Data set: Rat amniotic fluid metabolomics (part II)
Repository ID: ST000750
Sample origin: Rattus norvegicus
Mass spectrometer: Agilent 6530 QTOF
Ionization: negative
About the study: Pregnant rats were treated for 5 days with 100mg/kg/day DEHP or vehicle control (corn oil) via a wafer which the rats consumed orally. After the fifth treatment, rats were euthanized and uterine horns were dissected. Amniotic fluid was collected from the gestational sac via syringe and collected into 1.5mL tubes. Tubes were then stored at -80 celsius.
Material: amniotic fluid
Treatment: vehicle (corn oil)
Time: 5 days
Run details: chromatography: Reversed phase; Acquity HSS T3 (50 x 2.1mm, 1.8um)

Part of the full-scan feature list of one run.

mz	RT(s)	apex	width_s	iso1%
615.166	1375	1.7e3	3	-
485.208	1375	1.6e3	3	-
541.162	1375	1.5e3	3	-
282.402	1375	1.5e3	3	-
422.150	1375	1.4e3	3	-
444.175	1375	1.3e3	2	-
426.173	1375	1.3e3	2	-
629.387	1375	1.3e3	3	-
403.304	1375	1.2e3	3	-
648.455	1375	1.2e3	2	-
656.403	1375	1.1e3	2	-
413.119	1375	9.9e2	3	-
646.426	1375	9.4e2	2	-
677.139	1375	9.0e2	5	-
722.455	1375	8.7e2	3	-
641.412	1375	8.3e2	4	-
757.420	1375	8.3e2	2	-
313.180	1375	2.4e3	5	-
609.151	1375	1.3e3	4	-
518.148	1375	1.2e3	7	-
433.182	1375	9.7e2	7	-
475.192	1375	9.2e2	7	-
226.976	1375	9.0e2	26	-
719.116	1375	8.4e2	6	-
385.253	1376	1.6e3	8	-
473.157	1376	1.2e3	4	-
464.182	1376	1.1e3	8	-
481.187	1376	1.0e3	8	-
337.235	1377	3.2e3	6	19
471.158	1377	2.1e3	9	-
677.554	1377	1.7e3	2	60
469.171	1377	1.7e3	4	-
492.364	1377	8.6e2	11	-
409.150	1377	1.8e3	5	-
461.222	1377	1.6e3	3	-
379.159	1377	1.4e3	6	-
405.215	1377	1.1e3	3	-
397.127	1377	8.2e2	5	-
512.203	1378	1.6e3	11	-
474.208	1378	1.4e3	11	-
826.467	1378	1.2e3	7	60
477.301	1378	3.5e3	3	41
102.933	1378	3.5e3	6	-
102.953	1378	2.6e3	6	-
513.276	1378	2.3e3	3	-
816.439	1378	1.6e3	8	62
371.235	1379	2.3e3	9	28
445.208	1379	2.5e3	36	-
446.211	1379	1.3e3	5	-
503.173	1379	1.0e3	10	-
271.247	1379	8.5e2	5	-
516.155	1380	2.9e3	12	35
407.153	1380	1.8e3	5	-
506.133	1380	1.6e3	8	46
467.194	1380	1.4e3	4	-
115.954	1380	1.2e3	18	-
398.178	1380	9.8e2	7	-
269.395	1380	9.7e2	5	-
418.179	1380	8.4e2	3	-
502.174	1381	2.1e3	15	-
159.947	1381	1.3e3	14	-
148.938	1381	1.3e3	6	-
215.032	1381	9.4e2	17	-
375.252	1381	9.2e2	4	-
504.171	1381	1.7e3	5	-
954.541	1381	1.6e3	19	-
518.153	1382	2.5e3	8	-
379.155	1382	1.8e3	14	-
517.152	1382	1.1e3	3	-
864.563	1382	9.9e2	15	-
313.174	1383	1.6e3	8	-
440.889	1383	1.4e3	10	-
929.536	1383	1.1e3	17	-
459.213	1383	8.2e2	6	-
148.931	1383	1.1e3	8	-
129.936	1384	2.8e3	15	-
135.898	1384	1.5e3	14	-
888.561	1384	1.5e3	19	-
163.898	1384	3.5e3	14	-
173.926	1384	3.3e3	14	-
295.262	1384	1.4e3	4	-
218.958	1384	9.8e2	2	-
863.560	1385	2.3e3	18	-
184.899	1385	1.4e3	14	-
446.905	1385	9.5e2	9	-
102.953	1385	2.6e3	5	-
130.877	1385	1.2e3	14	-
328.893	1385	8.7e2	6	-
201.888	1386	1.6e3	12	-
440.885	1386	1.5e3	5	-
372.901	1386	1.4e3	13	-
232.915	1386	1.3e3	6	-
397.228	1386	8.5e2	7	-
128.881	1386	1.3e3	14	-
174.868	1386	1.0e3	7	-
414.890	1386	9.2e2	14	-
207.923	1386	8.5e2	16	-
205.840	1387	2.0e3	6	-
207.836	1387	1.7e3	8	-
482.877	1387	8.3e2	14	-
138.895	1387	2.0e3	13	-
162.840	1387	1.9e3	15	-
378.918	1387	1.7e3	15	-
182.899	1387	1.4e3	16	-
172.870	1387	1.2e3	15	-
231.931	1387	1.1e3	25	-
170.869	1387	1.0e3	6	-
102.943	1388	2.9e3	5	-
165.895	1388	1.3e3	14	-
218.958	1388	1.3e3	4	-
203.886	1388	1.2e3	9	-
191.861	1388	8.8e2	30	-
121.905	1388	1.3e3	12	-
864.572	1388	9.1e2	3	-
492.362	1389	9.3e2	23	-
313.171	1390	2.2e3	18	-
855.448	1390	1.4e3	4	47
410.203	1390	9.0e2	4	-
446.191	1390	3.1e3	4	34
498.138	1390	2.0e3	4	-
381.193	1390	1.9e3	4	-
725.490	1390	1.8e3	3	-
709.455	1390	1.7e3	4	50
781.444	1390	1.6e3	3	50
542.165	1390	1.5e3	4	-
496.132	1390	1.2e3	3	-
420.164	1390	1.1e3	3	-
849.435	1390	1.0e3	3	54
895.771	1390	1.0e3	2	-
284.879	1390	9.9e2	8	-
805.422	1390	8.4e2	3	-
311.324	1390	8.2e2	14	-
409.208	1391	2.9e3	4	-
432.196	1391	2.6e3	6	-
409.139	1391	2.6e3	4	-
957.741	1391	2.5e3	3	62
787.463	1391	2.4e3	3	45
907.725	1391	2.4e3	3	61
487.226	1391	2.2e3	5	25
471.187	1391	2.1e3	5	34
499.173	1391	2.0e3	4	33
889.751	1391	2.0e3	3	72
666.451	1391	2.0e3	3	-
405.175	1391	1.9e3	4	-
567.536	1391	1.8e3	4	36
663.430	1391	1.7e3	3	-
708.463	1391	1.7e3	3	-
440.154	1391	1.6e3	3	-
399.194	1391	1.5e3	3	-
667.452	1391	1.5e3	4	-
293.180	1391	1.3e3	12	-
555.211	1391	1.1e3	5	-
737.448	1391	1.1e3	3	-
450.186	1391	9.6e2	4	-
461.166	1391	8.8e2	4	-
462.167	1391	8.6e2	4	-
777.436	1391	8.1e2	3	77
549.197	1391	3.2e3	6	26
543.177	1391	2.4e3	5	30
437.197	1391	2.3e3	5	-
470.197	1391	2.3e3	5	-
434.193	1391	1.4e3	7	-
477.198	1391	1.2e3	4	-
684.460	1391	9.7e2	3	-
673.455	1391	9.2e2	3	-
917.418	1391	8.4e2	4	-
933.754	1391	8.2e2	3	-
517.148	1392	2.2e3	4	45
393.271	1392	2.0e3	5	34
507.112	1392	1.8e3	4	-
509.112	1392	1.3e3	5	33
585.170	1392	1.1e3	7	-
397.235	1392	9.6e2	6	-
539.169	1392	9.2e2	5	-
685.173	1392	9.1e2	3	-
435.190	1392	8.2e2	5	-
617.183	1392	1.8e3	7	-
611.168	1392	1.5e3	6	40
679.156	1392	1.1e3	7	-
591.181	1392	9.9e2	6	-
653.154	1392	9.8e2	6	-
283.110	1393	2.5e3	5	-
711.171	1393	1.4e3	3	67
581.236	1393	1.0e3	3	-
583.255	1393	1.3e3	3	39
643.275	1393	1.2e3	3	-
207.924	1394	1.2e3	5	-
374.300	1395	1.5e3	3	-
194.924	1396	1.2e3	9	-
369.237	1396	9.5e2	7	-
316.945	1396	9.2e2	14	-
184.901	1396	1.0e3	9	-
193.857	1396	9.0e2	49	-
162.935	1396	8.5e2	5	-
115.955	1397	1.2e3	8	-
459.223	1397	1.1e3	4	-
864.564	1398	9.8e2	52	-
248.962	1398	2.1e3	5	-
372.901	1398	1.6e3	14	-
200.858	1398	8.5e2	10	-
